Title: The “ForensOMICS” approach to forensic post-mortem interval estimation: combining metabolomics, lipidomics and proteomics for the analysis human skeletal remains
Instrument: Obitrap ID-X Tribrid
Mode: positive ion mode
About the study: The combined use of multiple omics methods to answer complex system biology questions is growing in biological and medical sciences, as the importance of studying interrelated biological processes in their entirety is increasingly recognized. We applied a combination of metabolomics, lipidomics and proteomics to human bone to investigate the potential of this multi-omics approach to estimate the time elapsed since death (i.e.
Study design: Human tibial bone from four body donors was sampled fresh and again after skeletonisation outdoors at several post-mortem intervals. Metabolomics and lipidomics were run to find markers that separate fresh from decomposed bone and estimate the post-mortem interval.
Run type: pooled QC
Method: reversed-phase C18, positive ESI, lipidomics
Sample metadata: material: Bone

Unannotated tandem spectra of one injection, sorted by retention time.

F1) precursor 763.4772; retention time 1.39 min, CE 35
ions <- data.frame(MZ = c(173.4634, 177.1114, 195.5375, 195.9312, 221.1377, 234.6880, 246.7862, 272.4153, 302.4068, 313.2780, 407.6219, 441.0183, 458.5405, 760.3097),
  intensity = c(100, 26, 14, 14, 19, 15, 15, 19, 18, 17, 19, 17, 19, 20))

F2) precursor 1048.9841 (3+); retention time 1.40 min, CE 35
ions <- data.frame(MZ = c(173.4584, 173.4684, 173.4837, 176.4180, 184.2263, 196.2345, 228.1590, 242.5320, 380.5558, 497.1285, 522.0680, 628.9686, 769.1885, 907.3586, 995.9500, 1453.0846),
  intensity = c(100, 20, 5, 6, 6, 7, 5, 5, 6, 7, 8, 6, 6, 7, 7, 7))

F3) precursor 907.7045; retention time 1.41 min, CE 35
ions <- data.frame(MZ = c(101.9008, 118.1584, 120.0372, 124.8400, 133.0855, 135.0715, 177.1115, 272.2673, 790.0161),
  intensity = c(29, 34, 36, 42, 100, 33, 74, 47, 57))

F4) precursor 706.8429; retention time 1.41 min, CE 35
ions <- data.frame(MZ = c(87.0444, 89.0601, 93.8693, 133.0863, 177.1132, 274.1065, 379.4337, 523.8793, 535.8698),
  intensity = c(32, 100, 22, 48, 25, 25, 24, 28, 25))

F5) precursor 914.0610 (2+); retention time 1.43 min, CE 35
ions <- data.frame(MZ = c(172.1196, 173.4603, 190.7607, 315.9765, 552.2740, 603.0815, 1441.0275, 1462.6763),
  intensity = c(4, 100, 4, 5, 6, 5, 6, 5))

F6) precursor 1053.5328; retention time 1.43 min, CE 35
ions <- data.frame(MZ = c(107.1414, 109.0868, 133.0859, 149.9972, 190.8940, 287.7598, 324.0802),
  intensity = c(60, 60, 97, 79, 79, 90, 100))

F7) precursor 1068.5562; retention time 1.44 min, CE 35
ions <- data.frame(MZ = c(211.9582, 225.0606, 388.0527, 641.3682, 743.6310, 1038.3408),
  intensity = c(84, 83, 89, 87, 85, 100))

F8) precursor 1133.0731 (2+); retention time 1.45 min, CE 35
ions <- data.frame(MZ = c(168.5100, 173.4548, 173.4645, 174.2867, 196.5777, 212.9710, 237.8541, 242.0257, 259.6608, 268.6680, 291.2750, 487.1802, 549.5292, 634.3287, 951.8235, 1046.3068, 1352.3890, 1370.0303, 1539.6052, 1568.0719),
  intensity = c(7, 46, 100, 6, 6, 7, 7, 6, 6, 7, 8, 7, 7, 7, 9, 7, 8, 8, 8, 9))

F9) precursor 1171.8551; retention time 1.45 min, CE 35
ions <- data.frame(MZ = c(127.0861, 171.0760, 185.9830, 226.1176, 295.7088, 576.2440, 613.8171, 647.0745, 723.5773, 787.8574, 815.9488),
  intensity = c(43, 100, 49, 58, 67, 76, 71, 72, 61, 70, 65))

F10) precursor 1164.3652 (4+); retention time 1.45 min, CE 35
ions <- data.frame(MZ = c(161.0311, 162.8456, 171.6201, 173.4605, 184.6919, 240.3569, 245.2565, 329.6648, 450.1983, 656.7858, 667.3660, 677.0974, 774.6907, 1510.1100, 1517.7930),
  intensity = c(6, 5, 5, 100, 7, 6, 7, 7, 8, 7, 8, 7, 7, 10, 8))

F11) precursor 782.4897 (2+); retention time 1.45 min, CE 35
ions <- data.frame(MZ = c(131.6556, 147.3414, 147.3512, 147.3614, 147.3720, 156.5879, 173.4597, 221.1383, 232.7319, 233.2228, 273.6988, 275.8718, 287.7020, 321.4042, 331.4329, 331.8481, 355.7063, 411.3426, 413.5935, 461.9743, 698.8444, 808.9372, 893.8334),
  intensity = c(11, 16, 24, 41, 22, 12, 100, 16, 14, 14, 12, 13, 14, 11, 13, 13, 16, 13, 15, 17, 15, 14, 14))

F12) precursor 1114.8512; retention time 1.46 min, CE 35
ions <- data.frame(MZ = c(108.8661, 110.8981, 111.8631, 115.0860, 127.0860, 171.0761, 217.2454, 288.3283, 302.0721, 314.6898, 358.3170, 924.5441, 1004.7476),
  intensity = c(52, 69, 46, 83, 51, 100, 92, 72, 76, 76, 73, 84, 83))

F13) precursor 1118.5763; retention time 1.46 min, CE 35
ions <- data.frame(MZ = c(117.8947, 171.0761, 254.7566, 325.8553, 436.5082, 460.3398, 509.5079, 646.3620, 708.9062, 812.4164, 1023.7548, 1058.4364, 1096.9027, 1118.5834),
  intensity = c(33, 97, 41, 51, 46, 57, 44, 52, 48, 49, 56, 50, 58, 100))

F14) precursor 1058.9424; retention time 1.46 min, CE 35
ions <- data.frame(MZ = c(114.8407, 143.0816, 143.1176, 151.9899, 155.0816, 169.1876, 171.0757, 384.1558, 506.5435, 642.2691, 692.3821, 1053.8320),
  intensity = c(53, 88, 69, 66, 73, 75, 100, 74, 87, 78, 85, 80))

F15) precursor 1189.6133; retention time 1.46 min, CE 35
ions <- data.frame(MZ = c(119.8455, 122.0262, 143.0811, 185.2361, 226.8242, 254.0521, 336.0783, 738.1510, 879.9102, 1169.2677, 1189.5956),
  intensity = c(41, 38, 78, 49, 54, 51, 81, 100, 62, 70, 63))

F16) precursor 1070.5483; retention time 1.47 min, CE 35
ions <- data.frame(MZ = c(116.9010, 129.1024, 135.0227, 163.0743, 171.0757, 182.9437, 186.9471, 259.9550, 270.7889, 351.1334, 500.6110, 770.2638, 812.2168, 955.5535, 1051.4976, 1070.5560),
  intensity = c(49, 55, 48, 57, 67, 65, 72, 71, 76, 77, 79, 72, 88, 84, 89, 100))

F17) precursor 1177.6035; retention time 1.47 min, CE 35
ions <- data.frame(MZ = c(110.0827, 133.0173, 140.8846, 141.9564, 232.8403, 283.7586, 347.3333, 579.7305, 764.8660, 1177.5929),
  intensity = c(23, 28, 28, 26, 41, 34, 35, 40, 39, 100))

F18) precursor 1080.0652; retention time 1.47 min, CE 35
ions <- data.frame(MZ = c(155.0810, 171.0763, 237.1324, 246.7264, 396.4046, 487.4851, 627.5821, 676.2155, 1054.9203),
  intensity = c(81, 100, 80, 69, 72, 85, 78, 91, 90))

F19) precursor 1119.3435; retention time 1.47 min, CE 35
ions <- data.frame(MZ = c(117.0965, 119.9794, 129.1150, 155.0812, 169.1337, 171.0763, 217.1401, 323.1033, 327.6790, 461.2258, 478.5578, 478.6740, 721.7120, 752.5426),
  intensity = c(28, 30, 29, 51, 47, 100, 41, 42, 52, 52, 48, 44, 44, 64))

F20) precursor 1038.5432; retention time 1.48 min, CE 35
ions <- data.frame(MZ = c(107.0587, 118.9091, 121.1468, 130.1616, 171.0757, 378.7450, 457.7701, 481.4813, 494.6928, 511.2455, 533.3868, 559.5650, 591.6599, 738.2271, 818.7714),
  intensity = c(40, 46, 44, 50, 100, 71, 79, 76, 83, 87, 79, 81, 74, 70, 81))

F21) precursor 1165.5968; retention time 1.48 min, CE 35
ions <- data.frame(MZ = c(127.0858, 129.1015, 155.0807, 171.0760, 529.2909, 774.2626, 794.8332, 1165.5900),
  intensity = c(19, 21, 27, 52, 28, 25, 28, 100))

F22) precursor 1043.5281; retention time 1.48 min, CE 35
ions <- data.frame(MZ = c(104.9593, 113.0632, 143.0813, 171.0762, 182.8703, 193.2224, 226.8413, 288.1870, 351.3825, 413.3732, 413.9623, 510.6701, 641.6021, 843.3865, 1022.4828, 1043.5359),
  intensity = c(32, 33, 76, 100, 42, 47, 60, 45, 48, 49, 45, 42, 52, 52, 56, 97))

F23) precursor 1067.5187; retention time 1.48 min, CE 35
ions <- data.frame(MZ = c(104.9207, 105.8875, 118.9058, 126.1264, 143.0809, 155.0808, 158.0033, 171.0757, 207.1116, 267.3268, 373.1833, 622.4587, 1048.4545),
  intensity = c(26, 28, 35, 36, 58, 48, 45, 100, 46, 50, 51, 56, 49))

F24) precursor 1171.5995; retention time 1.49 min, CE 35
ions <- data.frame(MZ = c(116.0682, 169.1343, 171.0763, 226.1180, 245.8506, 285.3122, 536.8356, 949.8118, 1171.5887),
  intensity = c(11, 18, 28, 20, 17, 18, 19, 19, 100))

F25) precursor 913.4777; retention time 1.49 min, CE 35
ions <- data.frame(MZ = c(127.0861, 129.1019, 136.9524, 155.0814, 171.0759, 200.0426, 224.2404, 329.3711, 405.7907, 408.4779, 537.1711, 744.3932, 876.7519),
  intensity = c(75, 58, 48, 51, 100, 54, 53, 64, 74, 60, 67, 81, 68))

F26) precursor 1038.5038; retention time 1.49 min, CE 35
ions <- data.frame(MZ = c(127.0864, 129.1019, 143.0811, 155.0811, 165.1611, 171.0767, 274.3094, 458.4412),
  intensity = c(50, 55, 75, 61, 46, 100, 53, 52))

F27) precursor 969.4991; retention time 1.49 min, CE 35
ions <- data.frame(MZ = c(99.9630, 103.0881, 127.0861, 127.1338, 129.1017, 149.8559, 171.0762, 314.3888, 430.3368, 969.4962),
  intensity = c(31, 34, 89, 39, 61, 43, 94, 47, 52, 100))

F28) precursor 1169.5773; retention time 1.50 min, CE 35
ions <- data.frame(MZ = c(133.0853, 143.0808, 147.1020, 155.0810, 161.1912, 171.0761, 177.1114, 202.8080, 255.9266, 419.2469, 468.1851, 565.0706, 585.8167, 636.1971, 910.4457, 1102.7993, 1134.9132),
  intensity = c(84, 47, 48, 66, 52, 100, 69, 55, 62, 54, 57, 66, 66, 68, 60, 74, 74))

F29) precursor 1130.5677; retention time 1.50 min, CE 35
ions <- data.frame(MZ = c(115.0862, 127.0862, 129.1023, 134.1618, 171.0758, 218.2132, 231.0817, 434.3713, 462.8792, 634.1202, 824.3433, 1083.6135, 1121.0553, 1130.5625),
  intensity = c(12, 34, 15, 13, 33, 19, 19, 17, 17, 19, 17, 17, 21, 100))

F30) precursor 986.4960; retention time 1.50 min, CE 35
ions <- data.frame(MZ = c(101.8911, 127.0862, 143.0807, 155.0812, 171.0763, 211.8288, 242.1495, 269.2798, 275.9554, 361.0272, 400.0570, 476.9920, 510.5948, 530.7886, 542.9839),
  intensity = c(39, 65, 74, 60, 100, 60, 61, 60, 66, 79, 59, 66, 73, 74, 71))

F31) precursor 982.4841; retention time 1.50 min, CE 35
ions <- data.frame(MZ = c(115.0861, 135.8179, 141.0948, 148.9676, 155.0813, 171.0758, 205.1017, 208.8612, 294.1534, 316.8751, 347.8352, 397.1438, 438.8825, 448.4533, 483.2003, 500.7151, 559.2161, 620.9073, 635.3334, 699.0853, 883.2751),
  intensity = c(59, 33, 34, 42, 45, 100, 40, 45, 47, 46, 52, 46, 51, 50, 52, 52, 55, 46, 47, 54, 56))

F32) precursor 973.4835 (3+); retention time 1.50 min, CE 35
ions <- data.frame(MZ = c(165.6433, 169.9130, 173.4603, 184.7980, 200.6409, 215.7943, 240.8097, 241.3960, 338.3405, 367.8205, 437.9864, 897.5287, 973.4932, 1312.2966, 1846.3346),
  intensity = c(4, 4, 100, 5, 5, 5, 5, 5, 4, 5, 5, 6, 61, 6, 7))

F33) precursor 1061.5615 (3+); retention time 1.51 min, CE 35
ions <- data.frame(MZ = c(171.0759, 173.4556, 173.4655, 178.8609, 193.3958, 220.2313, 224.1030, 242.1125, 256.1281, 268.1279, 310.7285, 325.1494, 414.1966, 426.2457, 701.8946, 896.4975, 960.8577, 971.9924, 1049.5364, 1055.2056, 1055.8795, 1219.8975, 1320.3958, 1593.7883, 1644.8478, 1668.3346, 1916.6345),
  intensity = c(34, 91, 100, 9, 10, 12, 13, 12, 10, 12, 11, 11, 11, 27, 11, 11, 12, 11, 14, 12, 12, 17, 12, 12, 12, 12, 17))

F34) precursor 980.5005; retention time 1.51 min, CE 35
ions <- data.frame(MZ = c(115.0862, 118.0431, 127.0865, 129.1019, 155.0813, 171.0761, 175.9762, 226.1179, 268.1277, 397.0841, 420.2077, 795.0398, 980.5120),
  intensity = c(11, 13, 21, 20, 24, 35, 16, 17, 27, 17, 18, 20, 100))

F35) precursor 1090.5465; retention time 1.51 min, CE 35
ions <- data.frame(MZ = c(144.8544, 148.9591, 151.1380, 155.0807, 156.0652, 161.8283, 170.1560, 171.0756, 226.1184, 242.1497, 264.1175, 341.1819, 409.1313, 480.5449, 649.9279, 898.7577, 1090.5488),
  intensity = c(7, 9, 8, 18, 12, 11, 11, 25, 14, 13, 10, 13, 12, 12, 11, 12, 100))

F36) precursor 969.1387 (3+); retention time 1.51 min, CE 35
ions <- data.frame(MZ = c(171.0762, 173.4566, 173.4661, 183.1472, 226.1166, 234.6300, 299.0834, 391.2173, 403.0462, 424.2529, 428.3503, 437.6237, 728.3331, 953.9418, 1191.5475, 1434.2411, 1740.5574),
  intensity = c(33, 100, 70, 21, 35, 21, 24, 28, 24, 29, 25, 28, 27, 35, 31, 30, 31))

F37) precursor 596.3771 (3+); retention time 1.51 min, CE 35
ions <- data.frame(MZ = c(146.9085, 147.3965, 155.0986, 160.8013, 168.5659, 173.4579, 173.4669, 175.0963, 177.1117, 178.1147, 187.2357, 197.7504, 199.1248, 199.6266, 221.1377, 221.6390, 243.1507, 260.0434, 265.1636, 278.3207, 283.1757, 303.5759, 309.1899, 353.2154, 415.2527, 473.3558, 579.4813, 635.3842, 872.5376, 916.5693, 961.5952, 1194.1226),
  intensity = c(7, 7, 13, 8, 8, 84, 17, 15, 100, 10, 9, 9, 51, 10, 65, 13, 24, 9, 23, 9, 22, 9, 14, 13, 9, 9, 18, 12, 12, 13, 11, 10))

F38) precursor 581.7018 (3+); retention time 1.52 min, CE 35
ions <- data.frame(MZ = c(155.0985, 173.4584, 177.1116, 178.1149, 196.4023, 199.0976, 199.1248, 219.7625, 221.1380, 221.6397, 239.1480, 243.1510, 254.4008, 265.1630, 283.1723, 299.7784, 309.1903, 311.9109, 312.0257, 340.0071, 353.2168, 366.0786, 402.3475, 405.0615, 453.3195, 464.3793, 514.0877, 628.4179, 646.3168, 977.4810, 985.0044, 1192.7249, 1427.0994),
  intensity = c(24, 100, 93, 13, 12, 10, 33, 10, 53, 16, 16, 27, 10, 17, 20, 12, 19, 11, 9, 11, 20, 12, 11, 11, 11, 10, 11, 11, 12, 11, 12, 12, 14))

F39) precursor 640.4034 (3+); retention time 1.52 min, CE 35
ions <- data.frame(MZ = c(152.1544, 163.1404, 172.4338, 173.4599, 177.1116, 181.9329, 199.1246, 221.1379, 243.1500, 264.2210, 268.2160, 395.9730, 623.5065, 710.4836, 1533.2238),
  intensity = c(3, 4, 4, 100, 25, 4, 10, 12, 4, 5, 5, 4, 13, 5, 6))

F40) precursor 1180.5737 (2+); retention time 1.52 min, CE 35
ions <- data.frame(MZ = c(171.0761, 173.4604, 176.6886, 219.8010, 244.7261, 250.0952, 257.1846, 268.1278, 311.1321, 312.1750, 486.0802, 661.8299, 1165.2573, 1180.5912, 1236.3169, 1916.4009),
  intensity = c(7, 100, 4, 4, 4, 4, 5, 6, 5, 5, 5, 5, 6, 63, 5, 8))
